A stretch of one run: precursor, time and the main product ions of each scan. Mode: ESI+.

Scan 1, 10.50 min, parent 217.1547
56.050 ... 4.82
58.065 ... 3.58
67.054 ... 6.89
84.081 ... 100.00
85.065 ... 3.32
86.097 ... 3.84
126.092 ... 3.13
130.087 ... 10.49
130.122 ... 6.16
175.145 ... 8.15
217.154 ... 84.18

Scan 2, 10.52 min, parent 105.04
58.065 ... 34.30
59.069 ... 100.00

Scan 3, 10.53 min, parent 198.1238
60.081 ... 20.89
68.050 ... 19.70
95.060 ... 100.00
154.134 ... 41.41
198.125 ... 17.49

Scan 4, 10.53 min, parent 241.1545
58.066 ... 27.66
70.065 ... 6.65
84.081 ... 11.77
98.096 ... 2.08
128.107 ... 2.74
144.101 ... 0.89
196.096 ... 5.11
241.153 ... 100.00

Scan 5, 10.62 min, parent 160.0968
58.066 ... 11.33
70.065 ... 0.94
88.075 ... 20.59
100.075 ... 0.89
102.055 ... 1.60
160.097 ... 100.00

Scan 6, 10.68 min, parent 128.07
55.055 ... 12.33
82.048 ... 23.91
82.065 ... 100.00
111.055 ... 6.43
128.071 ... 60.45

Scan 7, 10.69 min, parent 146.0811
67.042 ... 2.51
82.065 ... 38.01
100.075 ... 61.08
121.966 ... 1.96
124.087 ... 4.50
146.080 ... 100.00

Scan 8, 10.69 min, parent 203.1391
58.065 ... 5.18
72.045 ... 6.52
98.060 ... 5.99
100.076 ... 100.00
125.108 ... 3.76
126.092 ... 12.29
185.129 ... 3.67
186.113 ... 3.94
203.138 ... 42.75

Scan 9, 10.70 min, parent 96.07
55.037 ... 6.77
68.050 ... 7.92
81.045 ... 100.00
96.068 ... 42.11

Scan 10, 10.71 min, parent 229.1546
58.065 ... 8.67
60.081 ... 5.98
68.049 ... 3.16
70.065 ... 91.36
96.081 ... 9.20
114.055 ... 3.78
114.091 ... 2.76
132.065 ... 2.91
142.086 ... 28.52
229.156 ... 100.00

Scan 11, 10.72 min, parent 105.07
58.066 ... 35.84
59.069 ... 100.00
105.074 ... 11.32

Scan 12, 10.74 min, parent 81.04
53.998 ... 39.67
54.034 ... 100.00

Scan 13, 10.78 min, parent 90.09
70.065 ... 10.04
72.081 ... 100.00
90.091 ... 47.19

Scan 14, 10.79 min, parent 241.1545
58.066 ... 29.57
70.065 ... 6.90
84.081 ... 13.49
98.096 ... 0.92
128.107 ... 2.33
144.101 ... 1.53
196.096 ... 5.80
241.153 ... 100.00

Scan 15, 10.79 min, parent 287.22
53.003 ... 5.92
55.055 ... 21.24
69.070 ... 100.00
111.116 ... 93.85

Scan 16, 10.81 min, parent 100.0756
55.055 ... 7.16
67.042 ... 6.30
72.055 ... 8.66
72.081 ... 9.33
82.065 ... 100.00
83.086 ... 4.25
100.075 ... 54.59

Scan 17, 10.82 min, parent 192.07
64.972 ... 30.70
69.033 ... 59.30
71.050 ... 49.53
84.044 ... 35.92
97.076 ... 43.91
115.039 ... 100.00
147.053 ... 93.33
175.048 ... 46.85

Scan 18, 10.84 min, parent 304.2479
53.003 ... 5.31
55.055 ... 10.67
69.070 ... 75.20
111.116 ... 100.00
199.168 ... 10.91

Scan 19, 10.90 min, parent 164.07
61.011 ... 62.45
73.011 ... 11.01
87.044 ... 25.83
100.024 ... 24.07
101.006 ... 7.05
118.035 ... 13.40
119.017 ... 29.49
147.048 ... 100.00

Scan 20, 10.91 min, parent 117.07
70.065 ... 30.27
71.069 ... 100.00
100.112 ... 3.74
117.074 ... 20.29

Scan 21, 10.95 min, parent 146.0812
62.929 ... 5.36
67.042 ... 3.63
72.081 ... 3.09
82.065 ... 77.29
87.044 ... 4.15
100.076 ... 100.00
146.080 ... 45.78

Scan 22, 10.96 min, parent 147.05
64.927 ... 100.00
83.068 ... 7.06
101.079 ... 10.27
105.954 ... 5.02
123.965 ... 94.97

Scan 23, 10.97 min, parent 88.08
53.003 ... 4.47
70.065 ... 100.00
71.049 ... 3.85

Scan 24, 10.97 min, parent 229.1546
58.065 ... 8.24
60.081 ... 4.85
70.065 ... 70.51
96.081 ... 6.15
114.055 ... 4.17
124.076 ... 2.37
142.087 ... 27.54
229.153 ... 100.00

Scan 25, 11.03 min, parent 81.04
53.998 ... 30.30
54.034 ... 100.00

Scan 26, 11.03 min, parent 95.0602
53.998 ... 100.00
54.034 ... 56.84
68.050 ... 5.57
95.060 ... 83.64

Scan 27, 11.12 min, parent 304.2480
53.003 ... 5.96
55.055 ... 10.37
69.070 ... 77.78
111.116 ... 100.00
199.169 ... 10.75

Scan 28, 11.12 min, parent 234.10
55.018 ... 5.50
62.929 ... 43.29
169.872 ... 5.98
187.883 ... 100.00
198.077 ... 15.42
210.900 ... 50.73
216.086 ... 4.67

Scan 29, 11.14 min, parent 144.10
58.066 ... 100.00
59.073 ... 35.38
69.053 ... 3.23
98.079 ... 9.35
144.101 ... 81.54

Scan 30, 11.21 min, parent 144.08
58.066 ... 100.00
59.073 ... 35.84

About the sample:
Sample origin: Homo sapiens
Mass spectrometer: Q Exactive
Method: pHILIC, Q Exactive, positive mode MS/MS
Material: urine
Extract: chloroform/methanol/water (1:3:1)
Clinical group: resistant hypertension patients
Smoking: NonSmoker
Study: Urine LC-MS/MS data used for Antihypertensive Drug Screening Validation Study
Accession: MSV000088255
